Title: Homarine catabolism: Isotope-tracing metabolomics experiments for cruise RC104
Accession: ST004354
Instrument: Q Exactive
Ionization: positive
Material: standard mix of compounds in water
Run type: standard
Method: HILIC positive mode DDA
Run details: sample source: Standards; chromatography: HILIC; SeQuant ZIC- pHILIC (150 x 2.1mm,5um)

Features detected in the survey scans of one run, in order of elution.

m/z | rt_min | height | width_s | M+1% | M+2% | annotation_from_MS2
114.003 | 5.66 | 3.7e4 | 7 | - | - |
136.994 | 5.77 | 4.3e5 | 26 | 3 | - |
114.074 | 5.87 | 5.7e4 | 13 | - | - |
108.081 | 5.94 | 6.1e4 | 211 | - | - |
98.072 | 6.39 | 5.5e4 | 6 | - | - |
61.040 | 6.42 | 4.5e5 | 20 | - | - |
163.133 | 6.44 | 1.2e5 | 79 | - | - |
114.092 | 6.46 | 1.2e5 | 92 | 9 | - |
101.108 | 6.49 | 4.0e4 | 179 | - | - |
218.159 | 6.51 | 6.0e4 | 28 | - | - |
219.136 | 6.53 | 8.2e4 | 27 | 9 | - |
218.138 | 6.56 | 2.0e7 | 32 | 11 | 1 |
380.191 | 6.56 | 1.2e5 | 28 | 21 | - |
159.065 | 6.56 | 3.8e4 | 29 | - | - |
366.212 | 6.58 | 1.4e5 | 55 | 17 | - | C16H32NO8+
141.051 | 6.65 | 7.7e4 | 51 | - | - |
217.969 | 6.67 | 4.1e4 | 6 | - | - |
218.307 | 6.67 | 3.8e4 | 6 | - | - |
60.082 | 6.70 | 1.9e5 | 17 | 9 | - |
136.062 | 6.74 | 2.3e5 | 8 | - | - |
136.062 | 6.88 | 2.1e5 | 13 | - | - |
206.027 | 6.93 | 6.1e4 | 10 | - | - |
225.207 | 6.98 | 5.0e4 | 246 | - | - | C12H25N4+
266.123 | 7.05 | 4.2e4 | 44 | - | - | C10H20NO7+
105.074 | 7.08 | 3.8e4 | 95 | - | - |
144.102 | 7.24 | 6.4e6 | 22 | 0 | - |
145.105 | 7.24 | 4.8e5 | 18 | 3 | - |
128.070 | 7.28 | 7.1e5 | 8 | - | - |
147.003 | 7.28 | 8.9e4 | 50 | - | - |
287.127 | 7.31 | 4.1e4 | 21 | - | - |
127.073 | 7.34 | 3.7e7 | 20 | 3 | - |
128.070 | 7.34 | 8.0e5 | 7 | 4 | - |
222.020 | 7.34 | 1.7e5 | 21 | 7 | - |
127.444 | 7.34 | 6.2e4 | 16 | - | - |
185.061 | 7.34 | 6.0e4 | 16 | - | - |
184.064 | 7.36 | 1.6e7 | 21 | 6 | 5 |
310.129 | 7.36 | 2.5e6 | 16 | 8 | 5 |
104.107 | 7.36 | 9.2e5 | 20 | 5 | - |
206.046 | 7.36 | 6.8e5 | 21 | 5 | - |
242.117 | 7.36 | 2.3e5 | 21 | 12 | - |
85.051 | 7.36 | 1.6e5 | 19 | - | - |
338.160 | 7.36 | 8.8e4 | 28 | - | - |
311.126 | 7.36 | 6.7e4 | 16 | 28 | - |
389.102 | 7.36 | 5.6e4 | 13 | - | - |
229.122 | 7.38 | 2.3e6 | 21 | 8 | - |
340.155 | 7.38 | 1.0e5 | 20 | 18 | - |
201.090 | 7.38 | 7.1e4 | 18 | - | - |
127.099 | 7.38 | 4.0e4 | 12 | - | - |
185.063 | 7.42 | 1.3e5 | 20 | - | - |
126.703 | 7.42 | 6.6e4 | 9 | - | - |
117.066 | 7.42 | 4.6e4 | 47 | - | - |
102.055 | 7.44 | 9.2e5 | 47 | 4 | - |
112.076 | 7.44 | 2.2e5 | 46 | 8 | - |
130.086 | 7.46 | 8.6e5 | 46 | 6 | - | C6H12NO2+
84.045 | 7.46 | 5.5e5 | 49 | 6 | - |
248.088 | 7.48 | 5.9e4 | 43 | - | - |
146.081 | 7.48 | 4.5e4 | 40 | - | - |
290.048 | 7.55 | 1.2e5 | 40 | - | - |
223.039 | 7.57 | 9.1e4 | 44 | - | - |
180.044 | 7.57 | 5.5e4 | 31 | - | - |
179.625 | 7.57 | 4.1e4 | 9 | - | - |
166.035 | 7.59 | 6.8e4 | 47 | - | - |
182.012 | 7.59 | 6.8e4 | 47 | - | - |
388.208 | 7.59 | 6.7e4 | 21 | - | - |
232.154 | 7.63 | 1.1e5 | 5 | - | - |
252.109 | 7.63 | 5.0e4 | 5 | - | - |
289.014 | 7.65 | 5.1e4 | 49 | - | - |
208.062 | 7.65 | 4.8e4 | 40 | - | - |
207.061 | 7.67 | 3.8e5 | 43 | 9 | 16 |
366.176 | 7.67 | 2.1e5 | 17 | 19 | - |
163.133 | 7.67 | 1.2e5 | 126 | - | - |
353.200 | 7.67 | 6.0e4 | 29 | - | - |
338.144 | 7.67 | 4.6e4 | 14 | - | - |
222.005 | 7.67 | 3.8e4 | 19 | - | - |
60.058 | 7.67 | 3.6e4 | 54 | - | - |
180.044 | 7.70 | 5.6e4 | 9 | - | - |
324.165 | 7.70 | 4.5e4 | 24 | - | - |
178.961 | 7.72 | 3.9e4 | 19 | - | - |
352.196 | 7.74 | 3.2e5 | 32 | - | - | C15H30NO8+
119.992 | 7.74 | 1.0e5 | 18 | - | - |
189.207 | 7.74 | 1.0e5 | 91 | - | - |
100.937 | 7.74 | 9.8e4 | 17 | - | - |
204.275 | 7.74 | 4.2e4 | 15 | - | - |
179.005 | 7.76 | 5.5e7 | 18 | 5 | - | Arsenobetaine, C5H11AsO2 [M+H]+
206.027 | 7.76 | 1.3e5 | 43 | - | - |
178.387 | 7.76 | 1.0e5 | 6 | - | - |
179.625 | 7.76 | 9.7e4 | 5 | - | - |
115.948 | 7.76 | 9.6e4 | 17 | - | - |
237.058 | 7.76 | 6.5e4 | 15 | - | - |
148.060 | 7.76 | 5.2e4 | 18 | - | - |
60.064 | 7.78 | 9.7e4 | 60 | - | - |
163.981 | 7.78 | 6.6e4 | 13 | - | - |
154.044 | 7.78 | 5.5e4 | 196 | - | - |
60.045 | 7.78 | 4.9e4 | 33 | - | - |
204.993 | 7.78 | 4.7e4 | 27 | - | - |
160.994 | 7.78 | 3.9e4 | 12 | - | - |
136.994 | 7.80 | 4.1e4 | 24 | - | - |
179.050 | 7.80 | 4.1e4 | 18 | - | - |
232.154 | 7.82 | 1.1e5 | 5 | - | - |
169.097 | 7.82 | 3.8e4 | 39 | - | - |
